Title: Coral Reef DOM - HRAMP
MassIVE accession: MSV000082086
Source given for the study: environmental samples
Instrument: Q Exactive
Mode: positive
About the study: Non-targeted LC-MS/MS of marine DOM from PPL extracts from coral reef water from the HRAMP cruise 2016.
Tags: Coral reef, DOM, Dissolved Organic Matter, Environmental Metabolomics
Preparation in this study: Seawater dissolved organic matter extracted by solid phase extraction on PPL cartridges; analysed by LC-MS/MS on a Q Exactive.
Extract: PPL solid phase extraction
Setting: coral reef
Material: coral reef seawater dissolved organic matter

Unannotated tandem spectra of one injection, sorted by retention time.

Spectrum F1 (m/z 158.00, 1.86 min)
          m/e abundance (%)
       78.997            13
       97.008            35
      106.992            57
      125.003           100
      148.019             2
      158.003             3

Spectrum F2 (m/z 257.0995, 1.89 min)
          m/e abundance (%)
      126.150             2
      140.068             2
      215.103             2
      240.152             3
      257.100           100

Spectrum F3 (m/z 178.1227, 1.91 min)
          m/e abundance (%)
       88.022             1
       91.054            12
      119.049            42
      178.123           100

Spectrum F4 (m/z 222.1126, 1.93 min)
          m/e abundance (%)
       82.883             2
       90.886             1
       91.054             8
      119.049            27
      135.044             8
      149.145             1
      163.039            24
      163.075             2
      176.107             5
      178.123            26
      190.048             1
      204.102            11
      222.113           100

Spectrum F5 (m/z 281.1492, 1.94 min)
          m/e abundance (%)
       87.063             1
       98.060             1
      122.071             1
      123.079             2
      147.092             5
      234.953             2
      235.108             2
      245.129            22
      263.101             2
      263.139            26
      264.087             1
      281.150           100

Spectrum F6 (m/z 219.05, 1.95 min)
          m/e abundance (%)
       88.123             3
       95.049             3
       96.908             3
      112.991            19
      115.007            13
      131.002            19
      133.017            34
      138.054             3
      149.012            12
      151.028            13
      171.033             4
      172.953             5
      189.043            63
      190.954             3
      191.059           100
      195.943            13
      201.103             3
      207.054             6
      209.070            17
      219.054            42

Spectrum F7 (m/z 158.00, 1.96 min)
          m/e abundance (%)
       78.997            14
       97.008            32
      106.992            55
      125.003           100
      158.003             2

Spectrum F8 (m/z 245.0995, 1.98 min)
          m/e abundance (%)
       99.044             1
      213.074             2
      237.819             1
      245.100           100

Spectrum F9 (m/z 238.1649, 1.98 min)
          m/e abundance (%)
      101.059            17
      115.005            18
      183.037            18
      192.101            31
      213.923            15
      220.058            18
      220.096           100
      220.114            18
      220.134            29
      220.170            26

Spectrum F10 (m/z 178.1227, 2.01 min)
          m/e abundance (%)
       91.054            12
      101.060             1
      119.049            40
      178.123           100

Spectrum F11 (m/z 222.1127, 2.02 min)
          m/e abundance (%)
       91.054             8
      119.049            19
      125.063             1
      135.045             3
      148.075             2
      158.096             1
      163.039            22
      163.075             2
      174.983             1
      176.107             7
      178.123            21
      185.965             1
      191.081             1
      204.102             8
      204.139             2
      209.092             2
      222.113           100

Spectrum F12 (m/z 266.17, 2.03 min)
          m/e abundance (%)
      150.078            17
      164.143            24
      248.092            66
      248.128           100
      248.166            27

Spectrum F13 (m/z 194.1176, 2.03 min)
          m/e abundance (%)
      107.049             4
      135.044            43
      141.970             1
      147.117             1
      148.112             1
      166.087             1
      170.973             2
      176.107             3
      194.118           100

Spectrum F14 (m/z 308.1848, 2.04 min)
          m/e abundance (%)
      127.958             1
      169.199             1
      202.123             1
      265.068             1
      290.103             1
      290.140             2
      291.132             1
      308.185           100

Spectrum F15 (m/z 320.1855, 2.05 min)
          m/e abundance (%)
      109.065             1
      162.091             1
      231.041             1
      302.179             1
      320.186           100

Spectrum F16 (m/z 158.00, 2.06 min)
          m/e abundance (%)
       78.997            13
       97.008            34
      106.992            57
      125.003           100
      148.018             2

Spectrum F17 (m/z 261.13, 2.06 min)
          m/e abundance (%)
      111.045             1
      120.116             1
      211.087             1
      217.134             1
      237.908             4
      261.130           100

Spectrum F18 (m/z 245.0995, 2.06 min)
          m/e abundance (%)
       99.044             1
      142.050             1
      199.112             1
      203.182             1
      213.073             1
      229.068             1
      245.100           100

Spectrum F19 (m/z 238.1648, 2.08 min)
          m/e abundance (%)
       77.934            17
      117.021            15
      192.101            33
      195.825            17
      202.088            18
      206.119            18
      220.060            32
      220.097           100
      220.133            36

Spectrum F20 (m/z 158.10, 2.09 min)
          m/e abundance (%)
       78.997             9
       97.008            26
      106.992            38
      125.003            67
      158.097           100

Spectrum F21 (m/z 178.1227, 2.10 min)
          m/e abundance (%)
       91.054            12
      119.049            43
      178.123           100

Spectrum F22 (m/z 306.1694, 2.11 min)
          m/e abundance (%)
       82.066             1
       87.961             1
      152.933             1
      200.800             1
      246.149             1
      247.073             1
      288.163             2
      306.170           100

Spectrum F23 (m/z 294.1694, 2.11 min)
          m/e abundance (%)
      100.076             1
      141.053             1
      204.123             1
      235.106             1
      248.097             1
      276.124             1
      276.160             4
      294.170           100

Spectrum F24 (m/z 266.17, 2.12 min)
          m/e abundance (%)
      127.038            12
      202.122            13
      220.134            16
      248.091            24
      248.128           100
      248.165            18

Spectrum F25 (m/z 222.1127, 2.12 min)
          m/e abundance (%)
       91.054             5
       97.930             1
      111.044             2
      113.060             1
      118.041             1
      119.049            21
      135.044             7
      163.039            24
      163.075             2
      173.082             2
      176.107             6
      178.123            15
      191.081             2
      204.102            11
      204.139             5
      209.092             2
      222.113           100

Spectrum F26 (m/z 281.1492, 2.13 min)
          m/e abundance (%)
      122.071             1
      123.079             1
      147.092             2
      165.102             1
      176.108             1
      245.128            24
      257.967             1
      263.105             1
      263.138            22
      264.124             1
      281.149           100

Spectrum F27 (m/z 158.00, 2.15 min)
          m/e abundance (%)
       78.997            13
       97.008            36
      106.992            60
      125.003           100
      158.003             3

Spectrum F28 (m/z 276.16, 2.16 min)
          m/e abundance (%)
      146.097             1
      213.114             1
      214.159             1
      228.069             1
      234.951             4
      244.087             1
      258.148             2
      262.034             5
      276.159           100

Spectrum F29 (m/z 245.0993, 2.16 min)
          m/e abundance (%)
       83.049             1
       99.044             1
      111.045             1
      123.068             1
      142.050             1
      163.074             1
      213.073             1
      217.134             2
      226.876             1
      227.117             1
      245.099           100

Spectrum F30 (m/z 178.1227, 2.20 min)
          m/e abundance (%)
       91.054            12
      119.049            40
      178.123           100

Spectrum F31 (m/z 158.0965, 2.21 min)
          m/e abundance (%)
       78.997             7
       97.008            17
      106.992            26
      125.003            44
      158.097           100

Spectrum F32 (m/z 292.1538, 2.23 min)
          m/e abundance (%)
       96.081             3
      110.060             1
      126.008             1
      180.066             1
      246.148             1
      274.144            14
      274.178             1
      275.139             1
      292.154           100

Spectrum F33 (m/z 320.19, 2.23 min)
          m/e abundance (%)
      131.988             1
      164.144             1
      199.170             1
      206.050             1
      246.149             1
      262.145             1
      302.142             1
      302.175             1
      303.134             1
      320.186           100

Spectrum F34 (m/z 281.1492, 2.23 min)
          m/e abundance (%)
       93.981             1
       95.085             1
      100.052             1
      105.070             1
      123.080             1
      124.075             2
      145.101             1
      147.092            12
      176.107             1
      192.978             1
      193.134             1
      199.074             1
      199.110             1
      207.113             1
      235.107             1
      235.146             1
      237.121             1
      245.128             7
      263.105             2
      263.139            16
      264.122             2
      281.150           100

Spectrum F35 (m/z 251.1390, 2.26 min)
          m/e abundance (%)
      138.055             1
      138.102             2
      140.070             1
      151.086             3
      162.091             1
      177.090             1
      189.139             4
      191.070             1
      197.011             1
      205.133             1
      206.118             1
      215.119            10
      219.113             1
      232.929             1
      233.093             2
      233.129            12
      234.113             2
      251.139           100

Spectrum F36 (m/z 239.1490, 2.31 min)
          m/e abundance (%)
       89.060           100
      107.070             2
      133.086            45
      151.097             3
      177.113             5
      195.123             3
      221.131             2

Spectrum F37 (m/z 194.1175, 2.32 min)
          m/e abundance (%)
      107.049             3
      135.044            44
      148.112             2
      170.973             1
      176.107             7
      194.118           100

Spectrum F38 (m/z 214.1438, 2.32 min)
          m/e abundance (%)
       82.065             1
       88.039             3
       91.054             3
       93.070             3
       94.065             1
       95.086             1
       96.044             1
      105.070             3
      107.108             1
      119.086            16
      123.080             1
      124.076             1
      133.101             9
      136.112            24
      137.096             1
      140.058             1
      142.087             7
      150.128             1
      152.142             1
      154.123            12
      161.096             1
      178.123             5
      182.047             1
      196.133            19
      214.144           100

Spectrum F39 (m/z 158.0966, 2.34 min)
          m/e abundance (%)
       78.997             4
       84.045             1
       88.076             1
       97.008            10
       98.060             1
      106.992            14
      125.003            26
      130.008             1
      143.073             1
      158.097           100

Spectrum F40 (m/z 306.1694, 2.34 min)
          m/e abundance (%)
       97.064             1
      145.063             1
      190.087             1
      200.760             1
      260.128             1
      270.150             1
      274.155             1
      288.088             1
      288.124             1
      288.161             3
      288.196             2
      306.170           100

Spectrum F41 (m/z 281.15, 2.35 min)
          m/e abundance (%)
      105.070             1
      109.065             1
      119.086             1
      124.076             3
      140.070             1
      147.092             9
      151.075             1
      154.084             1
      165.103             2
      175.075             1
      176.107             1
      192.103             1
      193.135             1
      207.114             1
      217.084             1
      219.149             1
      234.955             1
      235.111             1
      235.144             1
      245.129             9
      249.124             1
      263.102             3
      263.139            19
      263.180             1
      264.085             1
      264.122             1
      281.150           100

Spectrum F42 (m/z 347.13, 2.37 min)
          m/e abundance (%)
       95.049             1
       97.022             1
      103.057             1
      139.086             1
      165.090             1
      185.024             1
      187.058             1
      201.074             7
      219.063             1
      257.130             1
      283.061            15
      329.109             1
      329.148             1
      347.129           100

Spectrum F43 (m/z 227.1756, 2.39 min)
          m/e abundance (%)
       79.055             2
       96.081            20
       97.065             1
      113.107             4
      114.091            15
      115.075             1
      209.165            22
      227.176           100

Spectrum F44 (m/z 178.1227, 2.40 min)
          m/e abundance (%)
       91.054            11
      119.049            41
      160.076             1
      160.112             1
      178.123           100

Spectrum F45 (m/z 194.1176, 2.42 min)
          m/e abundance (%)
      107.049             4
      135.044            45
      148.112             2
      149.060             1
      162.091             1
      170.974             2
      176.107             6
      176.143             3
      194.118           100

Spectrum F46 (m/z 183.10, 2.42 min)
          m/e abundance (%)
       90.948             6
       95.049             3
       95.085             3
       97.969             5
      105.034             3
      109.065             3
      113.964           100
      119.086             2
      123.044             4
      123.081             3
      124.076             3
      131.974            32
      137.060             3
      137.096             3
      141.959            20
      159.969            22
      165.090             4
      183.099            93

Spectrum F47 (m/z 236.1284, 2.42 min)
          m/e abundance (%)
       91.054             1
      105.070             1
      109.065             1
      149.060             4
      150.056             1
      155.107             2
      159.104             1
      162.092             1
      172.112             8
      174.128             5
      177.055            13
      177.091             1
      184.969             1
      185.153             1
      190.123             5
      200.107            28
      218.082             4
      218.118            37
      218.154             4
      236.128           100

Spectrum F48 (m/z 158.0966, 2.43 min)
          m/e abundance (%)
       78.997             3
       97.008             7
       98.060             1
      106.992            11
      125.003            18
      158.097           100

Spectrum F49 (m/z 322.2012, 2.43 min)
          m/e abundance (%)
      123.104             1
      151.075             1
      154.050             1
      208.047             1
      277.117             1
      304.123             3
      304.158             1
      304.190             1
      307.321             1
      322.201           100

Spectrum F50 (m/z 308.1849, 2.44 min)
          m/e abundance (%)
       79.054             1
      148.851             1
      176.845             1
      216.102             1
      262.108             1
      263.142             1
      272.128             1
      290.103             2
      290.144             1
      290.177             2
      291.100             1
      291.134             3
      308.185           100

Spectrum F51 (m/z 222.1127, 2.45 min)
          m/e abundance (%)
       91.054             7
      119.049            10
      135.044             2
      145.065             1
      147.068             3
      148.076             1
      154.916             1
      160.077             1
      161.083             1
      162.091             1
      162.128             1
      163.039            12
      163.076             5
      164.144             2
      176.107            24
      178.123            11
      178.158             1
      190.086             1
      194.081             1
      194.117             1
      204.102            36
      204.139             4
      222.113           100
